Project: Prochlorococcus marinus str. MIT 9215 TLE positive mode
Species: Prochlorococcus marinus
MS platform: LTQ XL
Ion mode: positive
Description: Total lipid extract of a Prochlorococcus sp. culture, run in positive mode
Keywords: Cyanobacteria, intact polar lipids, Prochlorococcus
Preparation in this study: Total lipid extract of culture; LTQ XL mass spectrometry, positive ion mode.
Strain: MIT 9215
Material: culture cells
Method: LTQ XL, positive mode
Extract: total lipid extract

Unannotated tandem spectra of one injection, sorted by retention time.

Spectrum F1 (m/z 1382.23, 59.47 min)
ions = [(1199.5380,4294),(1314.9001,10000),(1331.0653,4504),(1334.0835,8164),(1336.8167,7202),(1340.1814,7646),(1341.3678,7158),(1345.3342,5557),(1362.2650,6118),(1363.8043,5205)]

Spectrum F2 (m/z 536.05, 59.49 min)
ions = [(281.0388,8086),(298.8526,776),(398.8109,607),(466.8730,960),(468.8885,783),(476.8520,459),(503.0159,4722),(504.0676,462),(518.9450,10000),(519.9005,694)]

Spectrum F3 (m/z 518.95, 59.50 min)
ions = [(221.1134,340),(281.0540,10000),(298.8280,1207),(415.0655,520),(502.9871,5190)]

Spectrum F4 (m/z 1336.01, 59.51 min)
ions = [(1115.8584,3704),(1215.6227,4954),(1282.5618,3447),(1300.0149,3916),(1301.6552,3894),(1308.0061,6836),(1309.7500,10000),(1311.9215,3315),(1315.1407,3259),(1316.8369,7134)]

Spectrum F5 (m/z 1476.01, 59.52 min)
ions = [(1254.8955,2288),(1290.4003,2822),(1339.9867,2551),(1404.5416,2510),(1407.7223,2208),(1430.0182,10000),(1438.2653,5059),(1444.5300,3862),(1452.6442,6577),(1453.4562,6333)]

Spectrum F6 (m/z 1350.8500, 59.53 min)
ions = [(1027.1095,1788),(1131.5339,1775),(1257.7346,1530),(1264.4443,2162),(1281.0747,1375),(1316.3750,2406),(1322.5912,2040),(1326.1970,10000),(1334.0413,1886),(1336.8799,1525)]

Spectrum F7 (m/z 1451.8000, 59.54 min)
ions = [(1249.5599,2333),(1262.9834,2527),(1319.4197,3875),(1339.7200,2664),(1386.8323,5000),(1389.6619,2473),(1418.6754,5166),(1420.1666,10000),(1430.4945,2712),(1434.8802,5288)]

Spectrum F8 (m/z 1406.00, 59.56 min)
ions = [(1259.8850,4744),(1270.4832,4707),(1272.8209,4182),(1288.6527,4517),(1337.3857,5903),(1351.0100,4761),(1358.4922,4312),(1375.6865,4434),(1377.7781,5259),(1383.6903,10000)]

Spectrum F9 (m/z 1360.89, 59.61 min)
ions = [(1059.5844,2443),(1162.2937,1438),(1253.9685,2070),(1274.1208,1389),(1293.6248,1716),(1296.9810,1569),(1322.9067,10000),(1330.2236,3567),(1331.7178,2456),(1342.3561,1923)]

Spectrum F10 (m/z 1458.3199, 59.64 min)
ions = [(1270.9980,5713),(1319.5823,8994),(1338.9674,8389),(1377.9862,10000),(1388.1368,9629),(1410.2185,7134),(1420.2279,6924),(1431.0616,5005),(1439.0078,7939),(1449.9834,8975)]

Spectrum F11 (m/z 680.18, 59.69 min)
ions = [(542.6779,3894),(544.9101,2878),(562.8085,2045),(610.7796,4856),(612.8513,4011),(620.5961,3455),(622.7530,2756),(661.3978,2087),(662.3833,2137),(663.3536,10000)]

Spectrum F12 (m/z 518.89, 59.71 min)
ions = [(221.0727,316),(281.0176,10000),(298.8456,1310),(415.0017,435),(503.0280,5942)]

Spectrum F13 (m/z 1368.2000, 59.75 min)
ions = [(1036.0105,4409),(1051.7451,5767),(1124.7444,4412),(1186.1971,10000),(1198.3774,5605),(1298.7196,7476),(1321.9697,9683),(1348.9955,7139),(1349.6849,8589),(1353.8938,5410)]

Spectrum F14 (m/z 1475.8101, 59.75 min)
ions = [(1078.8282,4915),(1331.3602,5962),(1385.2428,4077),(1417.4098,5835),(1428.0530,7603),(1429.5322,4563),(1431.7770,5747),(1438.3429,4690),(1444.1724,4905),(1456.5934,10000)]

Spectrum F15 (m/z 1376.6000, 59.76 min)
ions = [(896.8575,4509),(1260.6514,4158),(1265.5649,5171),(1290.0184,5469),(1319.1167,5801),(1328.6509,4485),(1342.4167,7100),(1358.2728,3857),(1359.7188,10000),(1361.1177,5298)]

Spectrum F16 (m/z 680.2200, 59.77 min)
ions = [(542.7112,2593),(544.8708,2788),(562.8358,1676),(610.6957,4497),(612.8254,3875),(620.6897,2122),(622.8339,1735),(661.5420,1851),(662.6121,1591),(663.4173,10000)]

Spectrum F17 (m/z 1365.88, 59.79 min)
ions = [(1228.3905,10000),(1274.3293,4487),(1298.2327,6108),(1310.7205,4441),(1312.6614,4585),(1316.8912,5015),(1328.1346,3921),(1329.6340,5923),(1340.0298,5088),(1347.6989,8916)]

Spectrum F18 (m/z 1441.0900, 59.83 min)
ions = [(1260.3622,2345),(1272.0786,2751),(1319.8292,2250),(1321.1927,2878),(1337.6078,10000),(1387.2000,3999),(1392.5183,3792),(1400.3798,4036),(1416.5527,2703),(1420.7795,6460)]

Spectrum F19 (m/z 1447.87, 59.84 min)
ions = [(1376.1775,7988),(1387.1829,4658),(1400.6484,4382),(1415.3619,5078),(1416.8295,5400),(1418.8104,5850),(1423.0834,8608),(1424.4340,4819),(1428.0399,3591),(1429.5546,10000)]

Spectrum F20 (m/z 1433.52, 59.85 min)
ions = [(1050.5178,6421),(1263.9449,3511),(1371.4679,4395),(1386.2906,4050),(1387.6542,3242),(1398.6766,6689),(1401.7509,3716),(1405.8160,4502),(1408.7693,3735),(1413.5868,10000)]

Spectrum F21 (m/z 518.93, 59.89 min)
ions = [(281.0466,10000),(298.7687,1153),(415.1316,373),(503.0633,5044)]

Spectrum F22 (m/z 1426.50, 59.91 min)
ions = [(1308.8787,2559),(1357.3889,3943),(1373.4500,6626),(1381.4048,4548),(1390.9897,2435),(1398.9211,5273),(1403.9718,2927),(1406.3823,4053),(1408.1088,7441),(1424.0607,10000)]

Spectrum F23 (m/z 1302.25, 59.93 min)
ions = [(1200.4490,5537),(1217.0497,5054),(1240.4072,10000),(1245.3912,3838),(1256.1503,8770),(1259.8848,4338),(1270.5696,8091),(1271.9392,5991),(1277.0885,5122),(1289.2537,3816)]

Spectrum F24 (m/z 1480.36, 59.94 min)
ions = [(1214.5297,2778),(1221.9236,3938),(1393.6555,4302),(1417.5476,3464),(1424.9436,3560),(1444.9510,4673),(1446.4708,4106),(1455.3077,10000),(1456.4438,2893),(1463.0186,3401)]

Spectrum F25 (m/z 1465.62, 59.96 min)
ions = [(1311.7485,1554),(1376.8708,793),(1395.6060,1975),(1413.2073,8604),(1429.9315,10000),(1430.8066,908),(1433.1022,1865),(1441.4520,2474),(1442.4130,1168),(1449.4999,1092)]

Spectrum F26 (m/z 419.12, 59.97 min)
ions = [(126.8932,4570),(148.9362,10000),(274.2597,2529),(274.8914,8989),(282.8405,2135),(293.1075,4595),(347.7012,2534),(350.9135,6450),(358.9009,2172),(360.8349,1835)]

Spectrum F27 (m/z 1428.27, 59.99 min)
ions = [(1037.4771,1776),(1247.9926,3142),(1379.8987,3276),(1382.2354,1765),(1386.2175,10000),(1387.4871,3867),(1394.5297,5142),(1405.1499,1936),(1412.7428,1722),(1414.3170,1925)]

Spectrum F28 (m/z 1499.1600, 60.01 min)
ions = [(616.3299,645),(1346.6213,614),(1429.4045,919),(1431.4711,646),(1449.9309,730),(1452.9330,1985),(1454.5974,10000),(1462.9054,905),(1473.3553,4270),(1476.2124,1155)]

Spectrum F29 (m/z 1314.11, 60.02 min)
ions = [(1176.3442,6201),(1197.7185,7939),(1229.3781,7334),(1236.4832,6567),(1259.6248,5679),(1275.0392,10000),(1283.2311,6636),(1289.1827,5532),(1290.2451,9390),(1295.8984,5737)]

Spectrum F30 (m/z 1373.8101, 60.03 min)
ions = [(900.5376,7534),(1202.8054,7344),(1233.2458,7700),(1252.7485,8042),(1275.5227,9014),(1281.7996,7222),(1331.4683,10000),(1344.0083,7871),(1349.1439,9370),(1354.1346,8862)]

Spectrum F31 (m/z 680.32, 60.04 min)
ions = [(542.6202,1589),(544.7830,2010),(564.6845,684),(610.7465,2625),(612.7604,1858),(620.6685,1492),(622.8312,854),(661.3186,1081),(662.7526,1804),(663.3733,10000)]

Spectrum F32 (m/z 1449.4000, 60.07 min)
ions = [(1259.7671,3010),(1260.5209,3779),(1301.7515,5107),(1365.4175,3179),(1392.1348,4565),(1396.0878,7461),(1402.2152,4360),(1421.9904,10000),(1425.1576,7480),(1430.5563,4231)]

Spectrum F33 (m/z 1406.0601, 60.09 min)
ions = [(1236.2629,4060),(1250.6541,4722),(1322.1565,7178),(1359.8730,4067),(1368.8776,5679),(1370.4956,7485),(1371.4124,4399),(1372.6805,5347),(1380.3053,10000),(1387.3301,4260)]

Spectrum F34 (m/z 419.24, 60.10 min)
ions = [(127.0734,4604),(148.9306,9902),(274.2052,1880),(274.9241,10000),(282.8955,1636),(293.0347,4790),(347.8501,2048),(350.8434,4482),(358.9194,1515),(360.8503,1299)]

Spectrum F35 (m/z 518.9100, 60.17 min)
ions = [(281.0574,10000),(298.8342,1241),(415.0764,324),(502.9834,5591)]

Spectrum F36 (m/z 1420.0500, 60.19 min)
ions = [(734.1000,1119),(977.9943,1614),(1077.9694,3303),(1090.0309,4724),(1177.9805,2324),(1189.9158,6816),(1290.0222,10000),(1353.3888,1571),(1397.7471,2212),(1398.7616,1221)]

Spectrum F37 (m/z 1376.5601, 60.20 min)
ions = [(1320.0538,1312),(1338.7252,1355),(1342.9420,1484),(1344.2244,1149),(1350.4591,1355),(1352.3271,10000),(1355.0531,5405),(1356.2673,2006),(1357.9910,1153),(1359.7324,1465)]

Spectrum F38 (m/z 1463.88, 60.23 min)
ions = [(1220.9435,4775),(1325.9739,4839),(1360.5814,5444),(1409.6714,6733),(1424.8406,4536),(1427.1833,8477),(1429.5613,10000),(1430.3978,4519),(1437.7314,5068),(1443.4534,5283)]

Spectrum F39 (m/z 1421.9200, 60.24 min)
ions = [(978.0726,1195),(1078.0409,1556),(1089.9302,1772),(1178.0898,829),(1190.0293,3696),(1191.0205,1033),(1289.9952,3086),(1400.4088,842),(1402.9379,1203),(1421.9305,10000)]

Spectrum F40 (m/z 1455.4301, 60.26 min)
ions = [(1299.1693,3303),(1331.1554,2527),(1396.4891,2568),(1408.5619,3855),(1415.5236,10000),(1419.8107,5796),(1421.8483,5879),(1430.9117,3730),(1433.3613,6240),(1438.9384,2854)]

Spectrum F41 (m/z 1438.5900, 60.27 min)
ions = [(1281.4573,1561),(1300.8759,2272),(1331.8047,1677),(1378.8235,1962),(1384.2550,10000),(1391.0073,1403),(1397.4774,6226),(1411.7491,6880),(1413.9092,1719),(1420.1854,1790)]

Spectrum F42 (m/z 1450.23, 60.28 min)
ions = [(1254.3444,4758),(1337.5071,8101),(1343.5874,5679),(1345.4436,4102),(1365.9324,3811),(1404.3823,4187),(1411.6760,5107),(1415.6747,6753),(1420.8661,10000),(1431.0175,4612)]

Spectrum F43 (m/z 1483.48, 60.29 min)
ions = [(1066.8499,4055),(1348.5193,4097),(1350.2893,5151),(1401.9283,3960),(1419.1395,9336),(1422.0424,4246),(1435.8112,5752),(1441.0548,6885),(1450.6534,10000),(1458.7926,4780)]

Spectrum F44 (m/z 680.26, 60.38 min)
ions = [(542.7158,2399),(544.8235,1945),(610.7177,3062),(611.8808,1522),(612.7875,3218),(620.7324,1974),(622.6721,1962),(661.2838,1628),(662.6574,1912),(663.3826,10000)]

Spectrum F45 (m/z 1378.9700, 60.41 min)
ions = [(1066.3135,3254),(1271.9407,2842),(1283.5420,4641),(1313.5215,4019),(1324.1309,2800),(1349.1943,8477),(1351.1582,6963),(1355.0811,3806),(1358.1692,10000),(1359.7667,3018)]

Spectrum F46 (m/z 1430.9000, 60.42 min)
ions = [(1231.9338,2886),(1377.0490,5332),(1380.0876,4250),(1387.2155,10000),(1393.9034,3555),(1395.1008,2878),(1398.8662,4019),(1405.2804,3389),(1407.6646,3428),(1410.4966,3577)]

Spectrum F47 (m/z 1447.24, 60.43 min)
ions = [(1248.2866,4241),(1310.7458,3325),(1335.5977,3940),(1336.4727,7744),(1355.0138,4075),(1381.8412,4084),(1383.8971,3372),(1394.3999,3657),(1398.3860,4299),(1422.1166,10000)]

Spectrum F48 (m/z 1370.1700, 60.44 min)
ions = [(1171.7036,3303),(1220.5879,4353),(1268.7666,3313),(1298.5092,4375),(1313.8120,5625),(1322.5662,4871),(1330.2927,3672),(1335.9966,8784),(1341.8302,10000),(1346.4062,6582)]

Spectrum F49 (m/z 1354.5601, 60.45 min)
ions = [(811.4651,4663),(1112.7590,4529),(1299.2335,4990),(1306.6630,3723),(1312.5579,8599),(1321.4769,10000),(1322.8735,4675),(1325.1409,7661),(1334.8816,6343),(1339.6866,4128)]

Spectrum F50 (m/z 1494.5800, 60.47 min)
ions = [(1339.8367,2274),(1402.5090,2440),(1434.9846,5781),(1446.9420,8096),(1449.8522,1876),(1450.7985,1968),(1454.9698,1917),(1458.1333,1848),(1460.4681,2493),(1463.7493,10000)]

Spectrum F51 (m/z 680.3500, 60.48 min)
ions = [(542.8408,1064),(544.7685,1086),(564.7439,617),(610.7809,935),(611.8962,486),(612.8601,963),(620.6866,748),(622.7806,660),(633.7033,518),(663.3188,10000)]

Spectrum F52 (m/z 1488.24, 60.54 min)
ions = [(1270.6580,3208),(1274.2306,1666),(1323.6421,2244),(1391.5562,1670),(1410.1498,1748),(1416.1163,2754),(1443.9890,1731),(1455.4790,10000),(1464.1481,3374),(1472.1294,1876)]

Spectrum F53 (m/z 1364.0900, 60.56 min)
ions = [(1293.8911,6470),(1296.6217,4556),(1304.6437,5620),(1311.7786,10000),(1314.2456,5708),(1326.1843,6338),(1326.9672,9556),(1335.6201,4685),(1340.1437,4678),(1341.4895,5557)]

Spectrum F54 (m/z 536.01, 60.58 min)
ions = [(281.0306,8184),(298.7946,945),(398.8825,493),(400.7980,515),(466.8749,1106),(468.9241,739),(476.8062,560),(502.9948,4734),(518.8604,10000),(519.9163,636)]

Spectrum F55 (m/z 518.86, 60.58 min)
ions = [(281.0069,10000),(298.8135,1219),(415.0064,478),(502.9864,5737)]

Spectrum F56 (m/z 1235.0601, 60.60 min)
ions = [(1157.7229,6782),(1166.3674,4404),(1187.9165,7314),(1189.8420,4360),(1196.3191,5322),(1202.1941,10000),(1210.7073,7725),(1213.1737,3958),(1215.5706,9629),(1218.3433,8701)]

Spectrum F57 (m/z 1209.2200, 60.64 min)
ions = [(1077.6979,5244),(1139.3196,6377),(1150.4296,5688),(1158.5919,6309),(1159.6144,5615),(1173.2937,10000),(1174.4738,4915),(1184.3944,4800),(1189.5798,5796),(1201.1700,5410)]

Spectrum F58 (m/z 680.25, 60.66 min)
ions = [(542.8284,1316),(544.8268,1262),(564.8090,639),(610.7573,1799),(612.8351,1846),(620.6915,1597),(622.9042,1197),(633.8389,573),(661.5375,1091),(663.3372,10000)]

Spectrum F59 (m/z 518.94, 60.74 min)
ions = [(221.0577,393),(281.0331,10000),(298.6888,1365),(415.1251,392),(502.9980,6030)]

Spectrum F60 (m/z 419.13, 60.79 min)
ions = [(126.9589,3701),(148.9327,10000),(274.9861,9600),(282.9720,2041),(288.9246,1608),(293.0221,5645),(335.0396,1393),(350.8270,7588),(358.8967,2350),(360.8590,2448)]

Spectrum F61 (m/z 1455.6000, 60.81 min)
ions = [(1099.4299,7856),(1339.8262,4182),(1366.4683,5029),(1374.9926,7432),(1398.1965,10000),(1411.8539,5542),(1430.9386,5977),(1431.9977,4204),(1433.5060,3699),(1440.1411,3484)]

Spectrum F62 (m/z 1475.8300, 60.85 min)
ions = [(1289.6057,3335),(1377.2268,3826),(1383.0496,5806),(1407.0905,10000),(1415.6373,4993),(1434.5811,3625),(1442.4113,3862),(1443.9950,3855),(1447.5363,6147),(1455.8446,3481)]

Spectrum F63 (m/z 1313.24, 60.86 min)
ions = [(1006.3669,1609),(1196.5005,2311),(1243.2419,2384),(1262.9866,2161),(1276.9265,2246),(1289.7507,3076),(1290.8093,3713),(1292.5073,1693),(1294.1694,10000),(1294.8608,4258)]

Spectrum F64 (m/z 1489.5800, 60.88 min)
ions = [(1222.1996,2297),(1364.2134,2595),(1441.2480,2452),(1446.0712,10000),(1448.4458,2263),(1449.8470,2153),(1451.2968,2617),(1455.5696,2256),(1461.7321,5181),(1470.8416,2020)]

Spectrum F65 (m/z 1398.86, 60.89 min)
ions = [(1254.3340,4009),(1311.8506,5474),(1351.0032,3423),(1358.3394,2454),(1362.7681,3342),(1366.5708,5142),(1368.8542,2612),(1374.8727,10000),(1380.3759,3220),(1381.4570,6611)]

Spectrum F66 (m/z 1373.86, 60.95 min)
ions = [(1258.2792,4829),(1298.1619,6035),(1307.9951,4507),(1313.9240,5396),(1317.2288,3855),(1325.6777,3855),(1335.0035,4121),(1336.7539,10000),(1349.6799,7231),(1351.1147,4844)]

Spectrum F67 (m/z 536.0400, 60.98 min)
ions = [(281.0615,7827),(282.1756,585),(298.7968,805),(466.8177,892),(468.8708,795),(478.8024,482),(503.0115,5039),(503.9947,594),(518.9373,10000),(520.0578,917)]

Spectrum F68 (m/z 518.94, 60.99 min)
ions = [(281.0615,10000),(298.8983,1088),(503.0450,4915)]

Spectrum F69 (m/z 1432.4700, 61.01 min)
ions = [(841.9237,3538),(1081.2390,3142),(1154.4069,2715),(1269.3250,4019),(1345.6118,3384),(1351.1228,6816),(1381.2843,10000),(1386.1956,3699),(1395.3414,4255),(1408.1559,9624)]

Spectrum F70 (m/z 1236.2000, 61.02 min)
ions = [(1125.6426,4819),(1159.4432,4539),(1168.3804,6851),(1189.1184,4382),(1193.8661,5845),(1199.5167,6230),(1212.0084,4768),(1213.2649,10000),(1217.3273,4226),(1219.6575,6973)]

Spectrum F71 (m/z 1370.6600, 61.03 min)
ions = [(1230.6346,4368),(1301.7386,3379),(1310.0972,10000),(1313.7219,3218),(1323.0577,6299),(1336.2440,4080),(1337.4642,3223),(1348.5950,6938),(1350.3656,2942),(1352.6782,3254)]

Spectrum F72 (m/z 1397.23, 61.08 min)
ions = [(1248.3840,5532),(1327.1799,4270),(1345.1794,4851),(1348.6499,5142),(1361.3092,4502),(1362.6028,4421),(1365.0319,10000),(1369.4265,6265),(1378.3669,4692),(1379.2775,7949)]

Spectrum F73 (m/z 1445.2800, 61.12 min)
ions = [(1320.9746,2289),(1328.2419,2224),(1345.6674,2852),(1369.8899,10000),(1374.4949,2473),(1397.5176,6919),(1405.4484,2351),(1422.9604,4331),(1424.5370,2957),(1425.2960,2253)]

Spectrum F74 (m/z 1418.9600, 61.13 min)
ions = [(1349.5847,10000),(1359.0457,6758),(1367.2515,3267),(1387.4088,3777),(1388.0425,3313),(1389.0581,5576),(1392.3387,4468),(1392.9894,3770),(1396.4811,9478),(1399.0225,4128)]

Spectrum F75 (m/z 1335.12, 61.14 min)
ions = [(1077.5430,3892),(1198.2126,4114),(1208.1461,4319),(1224.8427,3882),(1255.3486,4133),(1263.8789,3872),(1311.1282,9985),(1314.3645,10000),(1315.5115,6519),(1316.8826,4187)]

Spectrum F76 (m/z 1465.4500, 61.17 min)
ions = [(930.0262,3235),(1345.2753,6382),(1347.0325,3164),(1427.3661,3357),(1430.1121,4565),(1435.7577,3188),(1436.4308,10000),(1440.3110,5107),(1441.3236,3489),(1443.6637,6138)]

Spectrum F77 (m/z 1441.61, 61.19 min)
ions = [(1119.4097,3601),(1327.2571,4309),(1330.3815,3564),(1381.5640,3474),(1394.6405,10000),(1395.8608,4697),(1399.2192,9204),(1401.5000,6240),(1422.1865,4719),(1423.2975,4109)]

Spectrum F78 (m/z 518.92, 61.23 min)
ions = [(221.0863,313),(281.0389,10000),(298.8188,1372),(415.1967,384),(502.9648,5708)]

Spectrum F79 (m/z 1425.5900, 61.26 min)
ions = [(1295.5155,4038),(1339.3762,2854),(1380.7739,2189),(1393.8719,3223),(1396.8617,1991),(1399.0404,4004),(1400.5422,10000),(1401.8939,3601),(1413.0376,2581),(1423.8257,6396)]

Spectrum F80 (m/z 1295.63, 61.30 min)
ions = [(1160.2480,5605),(1234.5480,3965),(1255.3889,6587),(1261.5457,10000),(1264.4080,6099),(1265.2261,5718),(1271.9211,6304),(1273.6357,6807),(1274.6589,5908),(1277.6957,3801)]

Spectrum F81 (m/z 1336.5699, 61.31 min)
ions = [(1117.4426,5107),(1267.1174,4983),(1282.5261,6523),(1286.2167,7417),(1298.2511,5757),(1300.7098,9185),(1301.5979,10000),(1302.6924,5303),(1305.7410,5537),(1307.9021,7710)]

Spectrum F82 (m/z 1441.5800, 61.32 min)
ions = [(1292.5247,907),(1359.6492,1187),(1393.8738,1000),(1401.9679,974),(1407.5271,1005),(1409.3749,1007),(1412.1857,10000),(1417.1759,1038),(1420.1434,1243),(1424.6920,880)]

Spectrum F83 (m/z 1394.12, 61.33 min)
ions = [(938.6725,4001),(1057.9459,5820),(1252.7300,3840),(1317.8440,3560),(1326.6438,6011),(1333.9236,5239),(1340.1675,5244),(1351.2417,9292),(1355.5592,6226),(1357.6761,10000)]

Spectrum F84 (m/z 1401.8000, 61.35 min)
ions = [(1122.4984,5034),(1182.2827,6709),(1264.4755,5083),(1334.5092,6133),(1345.5056,6211),(1347.9148,5547),(1373.6477,6543),(1375.0859,7583),(1376.8276,10000),(1382.6907,6060)]

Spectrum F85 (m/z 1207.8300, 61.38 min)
ions = [(952.5314,6470),(1070.3906,9463),(1072.4667,6826),(1138.3108,6377),(1160.3083,9272),(1167.2239,10000),(1188.0669,9448),(1188.7100,8804),(1189.4978,8643),(1197.6287,5405)]

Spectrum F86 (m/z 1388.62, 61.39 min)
ions = [(1262.2559,6250),(1283.4801,4233),(1318.6443,3892),(1326.9857,5835),(1331.1785,4094),(1349.2219,4832),(1360.1329,4919),(1362.2856,6733),(1363.1541,9175),(1364.2463,10000)]

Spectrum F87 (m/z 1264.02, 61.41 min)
ions = [(1019.8986,1635),(1160.1606,1714),(1174.3639,1714),(1202.8958,2119),(1215.9160,3181),(1216.6023,2069),(1236.6060,10000),(1244.0494,2294),(1245.9473,3438),(1249.8881,6538)]

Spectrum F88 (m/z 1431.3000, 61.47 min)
ions = [(953.0618,1274),(1294.9600,1656),(1330.2184,1409),(1361.4854,1277),(1390.0743,1465),(1391.1345,1426),(1392.2699,1796),(1395.0453,1962),(1400.8341,10000),(1403.7216,2690)]

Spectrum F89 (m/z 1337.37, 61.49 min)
ions = [(917.9882,3989),(971.6536,3503),(1175.6888,3171),(1238.3427,3423),(1272.7913,3328),(1295.3674,10000),(1311.1951,3381),(1312.9694,3796),(1318.0796,4683),(1326.3335,3831)]

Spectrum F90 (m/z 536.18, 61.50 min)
ions = [(281.0707,8340),(282.0577,1305),(298.7131,993),(398.8165,590),(466.7955,994),(468.9255,852),(502.9879,4795),(503.9963,1305),(518.8851,10000),(519.8845,1925)]

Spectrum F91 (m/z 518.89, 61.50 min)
ions = [(221.0347,340),(281.0263,10000),(298.7541,1177),(415.1421,435),(503.0500,5303)]

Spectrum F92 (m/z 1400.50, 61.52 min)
ions = [(1154.3163,3623),(1270.5542,3240),(1284.3007,2542),(1298.1394,2971),(1316.2139,3250),(1330.7427,4778),(1353.9279,5171),(1360.2468,9575),(1362.7761,4329),(1385.1141,10000)]

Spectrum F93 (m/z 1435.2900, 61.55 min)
ions = [(1285.2499,4268),(1339.8317,9878),(1357.2708,2781),(1361.3773,2810),(1385.6113,3669),(1387.6539,3293),(1389.2020,6392),(1394.8585,10000),(1401.3896,7617),(1409.6161,2993)]

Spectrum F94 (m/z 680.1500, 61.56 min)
ions = [(542.8422,1981),(544.8139,1906),(610.6503,2900),(612.7231,2632),(620.6982,1176),(622.7115,1343),(632.7032,1157),(661.2779,1583),(662.5654,1207),(663.5004,10000)]

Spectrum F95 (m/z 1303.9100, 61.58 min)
ions = [(793.7913,6079),(1151.6523,5903),(1183.8253,6943),(1190.8176,5581),(1235.4158,7939),(1243.7454,8535),(1258.9369,6870),(1273.8049,7056),(1284.4812,10000),(1290.0828,5537)]

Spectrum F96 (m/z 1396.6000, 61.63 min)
ions = [(760.9006,3677),(1315.9382,9639),(1325.2686,3555),(1326.6074,4409),(1328.3292,10000),(1348.1184,6030),(1349.2008,5225),(1350.6169,5464),(1372.0586,7222),(1376.1904,3728)]

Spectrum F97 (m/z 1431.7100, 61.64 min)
ions = [(950.4802,3352),(1079.3889,3289),(1362.3860,2952),(1367.7079,2803),(1391.0920,5146),(1396.1074,3010),(1399.3665,4026),(1402.3856,9253),(1404.0610,10000),(1412.1688,2612)]

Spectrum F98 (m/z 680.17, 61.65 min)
ions = [(542.7067,1780),(544.0364,945),(544.8697,1541),(562.6707,746),(610.7032,2539),(612.8364,1886),(620.5947,1774),(622.7560,1487),(661.0130,698),(663.3768,10000)]

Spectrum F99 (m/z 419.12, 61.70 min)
ions = [(126.9964,4548),(148.9080,10000),(274.2744,2393),(274.9727,9419),(282.8567,1780),(293.0634,4768),(350.8654,4521),(351.8692,917),(358.9061,1888),(360.8491,1968)]

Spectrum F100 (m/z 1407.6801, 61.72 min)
ions = [(1347.4922,1254),(1363.2439,1130),(1366.4331,1247),(1367.2152,974),(1368.3536,4341),(1370.8813,1613),(1377.0688,10000),(1387.8510,1069),(1388.6531,1187),(1391.4114,1155)]

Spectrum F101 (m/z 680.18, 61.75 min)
ions = [(542.7744,2854),(544.6996,2505),(562.7676,1582),(610.6892,3474),(612.6752,3237),(620.6509,3381),(622.7610,2281),(661.6842,2012),(662.6828,1259),(663.3516,10000)]

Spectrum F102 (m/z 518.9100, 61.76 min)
ions = [(281.0591,10000),(298.8686,1283),(415.0860,423),(502.9870,4907)]

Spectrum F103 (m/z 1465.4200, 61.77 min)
ions = [(716.7339,1169),(1016.4781,1161),(1346.8484,1104),(1367.4758,1674),(1370.2419,2095),(1410.9376,1333),(1419.7189,10000),(1423.3138,2191),(1431.7886,2200),(1437.8851,1663)]

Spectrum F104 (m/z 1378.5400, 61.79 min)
ions = [(1287.6879,3357),(1297.6785,2898),(1308.4976,4412),(1309.1321,3167),(1322.0854,3223),(1343.5283,6440),(1346.9540,10000),(1350.1277,3330),(1352.9971,5625),(1356.0623,8418)]

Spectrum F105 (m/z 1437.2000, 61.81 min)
ions = [(1320.4519,3284),(1338.5256,5288),(1347.5415,4973),(1398.4513,3435),(1400.4000,7793),(1401.0707,3430),(1408.6052,8076),(1413.1742,10000),(1413.8741,3582),(1415.1564,3450)]

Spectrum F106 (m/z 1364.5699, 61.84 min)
ions = [(1097.8962,10000),(1193.6443,1726),(1211.2200,1638),(1251.1652,3904),(1300.2766,4500),(1330.9838,3867),(1336.9402,2793),(1342.8116,4985),(1345.0198,2081),(1346.1108,3999)]

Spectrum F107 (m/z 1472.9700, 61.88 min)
ions = [(1286.1846,3323),(1303.4888,3237),(1337.0297,4497),(1354.4478,3271),(1365.2235,4465),(1417.7313,4304),(1420.7394,10000),(1451.2334,7422),(1457.4723,4067),(1459.3544,3262)]

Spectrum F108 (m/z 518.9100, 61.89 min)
ions = [(281.0403,10000),(298.7047,1296),(415.1666,568),(503.0073,6577)]

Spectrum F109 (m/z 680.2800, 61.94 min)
ions = [(542.7209,1667),(544.7802,1532),(594.8047,824),(610.7430,1659),(612.8088,1467),(620.6983,1687),(622.7462,1189),(661.4701,1263),(662.8171,2227),(663.4949,10000)]

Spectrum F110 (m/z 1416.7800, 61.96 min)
ions = [(1136.4041,2896),(1267.6931,3923),(1319.0256,2822),(1331.7805,2612),(1352.2102,2234),(1354.4622,2837),(1384.6058,3965),(1391.8219,10000),(1395.7313,4702),(1403.7968,2406)]

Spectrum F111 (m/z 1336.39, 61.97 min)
ions = [(1240.2021,5288),(1257.9537,5791),(1268.3469,6953),(1273.1028,4468),(1298.4817,4910),(1303.8781,10000),(1305.5288,4731),(1308.0149,8071),(1312.4861,6484),(1316.4004,6528)]

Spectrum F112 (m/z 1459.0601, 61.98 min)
ions = [(1156.5067,2703),(1187.6792,6660),(1382.2997,2700),(1393.3213,10000),(1396.9417,4033),(1399.8807,3342),(1400.8135,6987),(1422.3809,4641),(1434.5992,6260),(1443.4319,2874)]

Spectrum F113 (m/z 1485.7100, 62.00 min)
ions = [(1381.9235,3115),(1416.3575,4365),(1421.1110,3318),(1434.7050,3184),(1440.0383,10000),(1449.4701,3132),(1450.6150,2957),(1455.8992,4456),(1457.2675,3049),(1466.0237,2998)]

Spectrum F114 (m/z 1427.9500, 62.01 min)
ions = [(751.1580,2026),(1022.5155,1901),(1291.3723,4539),(1354.9209,2800),(1372.0248,1785),(1380.7942,3821),(1388.6316,2214),(1397.9667,3650),(1403.1395,10000),(1413.3292,2463)]

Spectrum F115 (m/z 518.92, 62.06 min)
ions = [(221.1182,302),(281.0876,10000),(298.8559,1221),(414.9598,478),(502.9690,5415)]

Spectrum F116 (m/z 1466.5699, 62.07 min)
ions = [(918.3761,1079),(1127.7678,1188),(1318.8491,10000),(1363.6062,997),(1399.5426,1287),(1425.4031,1018),(1435.7452,1021),(1437.6632,1052),(1445.0931,1039),(1445.7346,1467)]

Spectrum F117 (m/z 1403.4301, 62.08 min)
ions = [(1283.4855,5273),(1300.5835,6694),(1314.8647,5732),(1353.1104,6367),(1355.8591,10000),(1356.6010,6709),(1360.6379,9473),(1361.9568,9810),(1367.0444,8765),(1376.6451,7568)]

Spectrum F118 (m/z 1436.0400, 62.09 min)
ions = [(1202.4794,5464),(1292.3618,5996),(1335.0737,5698),(1352.5259,3464),(1353.3435,6924),(1384.2893,4663),(1400.5739,4016),(1404.9539,10000),(1413.1332,3628),(1415.9358,8799)]
